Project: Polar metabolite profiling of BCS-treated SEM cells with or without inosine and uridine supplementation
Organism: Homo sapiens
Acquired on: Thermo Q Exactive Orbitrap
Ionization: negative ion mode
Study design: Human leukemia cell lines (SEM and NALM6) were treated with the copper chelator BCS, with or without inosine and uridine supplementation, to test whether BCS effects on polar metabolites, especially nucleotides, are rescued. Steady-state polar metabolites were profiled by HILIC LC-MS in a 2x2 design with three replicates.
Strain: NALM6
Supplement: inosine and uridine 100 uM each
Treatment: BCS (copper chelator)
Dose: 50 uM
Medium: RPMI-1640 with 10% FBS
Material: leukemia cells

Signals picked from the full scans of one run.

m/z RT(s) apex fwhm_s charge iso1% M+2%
654.304 133 3.8e5 18 - - -
585.313 133 3.2e5 13 - - -
307.112 133 2.9e5 8 - - -
288.016 133 2.2e5 17 - - -
843.564 134 4.8e5 29 - - -
302.060 134 4.5e5 6 - - -
81.046 134 4.0e5 49 - - -
185.119 134 3.9e5 13 - - -
106.996 134 3.3e5 7 - - -
129.094 135 1.7e6 11 - - -
276.011 135 7.2e5 8 - - -
241.085 135 5.2e5 6 - - -
806.558 135 3.0e5 14 - - -
87.009 135 2.9e5 22 - - -
253.145 135 2.7e5 14 - - -
219.176 135 2.7e5 13 - - -
141.093 135 1.9e5 5 - - -
94.995 135 1.6e5 9 - - -
171.104 136 1.3e6 10 - - -
152.986 136 6.6e5 20 - - -
526.165 136 4.7e5 7 - - -
209.010 136 4.0e5 9 - - -
217.043 136 2.9e5 10 - - -
112.989 136 2.3e5 14 - - -
154.982 136 2.2e5 26 - - -
159.104 136 2.1e5 30 - - -
348.001 136 1.6e5 11 - - -
298.156 136 1.5e5 9 - - -
241.145 137 1.2e6 9 - - -
165.042 137 1.0e6 11 - - -
226.182 137 7.1e5 14 - - -
398.229 137 4.0e5 8 - - -
888.571 137 3.0e5 13 - - -
163.078 137 2.7e5 9 - - -
199.098 137 2.5e5 14 - - -
745.561 137 2.4e5 14 - - -
109.042 137 2.4e5 35 - - -
244.156 137 2.2e5 10 - - -
213.114 137 2.2e5 11 - - -
277.010 137 2.0e5 9 - - -
243.160 139 7.1e5 9 - - -
173.119 139 6.8e5 11 - - -
258.171 139 6.2e5 13 - - -
183.103 139 4.8e5 5 - - -
121.078 139 3.6e5 7 - - -
256.156 139 3.5e5 11 - - -
531.086 139 3.3e5 5 - - -
871.595 139 3.1e5 43 - - -
297.171 139 2.4e5 8 - - -
243.124 139 2.4e5 14 - - -
261.134 139 1.7e5 11 - - -
202.109 140 6.2e5 16 - - -
153.993 140 4.0e5 29 - - -
257.140 140 3.2e5 17 - - -
236.093 140 2.0e5 7 - - -
153.990 140 1.6e5 10 - - -
135.031 141 1.4e6 13 - - -
157.088 141 3.6e5 23 - - -
187.098 141 2.0e5 22 - - -
880.977 141 1.6e5 9 - - -
78.224 141 1.3e5 7 - - -
98.967 141 1.0e5 12 - - -
143.981 142 3.5e5 10 - - -
153.024 142 2.9e5 10 - - -
828.577 142 2.3e5 8 - - -
95.014 142 1.2e5 10 - - -
125.989 143 1.6e6 10 - - -
237.052 143 1.4e6 14 1 13 -
279.992 143 1.4e6 12 1 12 -
121.042 143 1.0e6 22 - - -
141.984 143 8.9e5 13 - - -
149.037 143 7.7e5 14 - - -
127.986 143 5.3e5 13 - - -
176.036 143 4.1e5 13 - - -
197.013 143 3.5e5 15 - - -
185.083 143 3.4e5 21 - - -
738.510 143 3.3e5 21 - - -
191.021 143 2.7e5 41 - - -
461.041 143 2.4e5 15 - - -
475.110 143 2.4e5 12 - - -
316.011 143 2.2e5 5 - - -
838.564 143 1.8e5 25 - - -
269.212 143 1.7e5 31 - - -
73.453 143 1.4e5 9 - - -
623.981 144 7.2e5 10 1 30 45
560.993 144 6.3e5 8 - - -
206.005 144 6.0e5 15 - - -
518.051 144 5.4e5 10 - - -
200.130 144 5.0e5 12 - - -
207.013 144 3.4e5 18 - - -
166.055 144 2.8e5 49 - - -
169.009 144 2.8e5 16 - - -
751.552 144 2.6e5 29 - - -
78.225 144 2.2e5 7 - - -
106.996 144 1.8e5 14 - - -
791.548 144 1.6e5 8 - - -
136.055 144 1.2e5 11 - - -
165.068 145 1.3e6 17 - - -
503.981 145 5.5e5 15 - - -
126.997 145 5.2e5 14 - - -
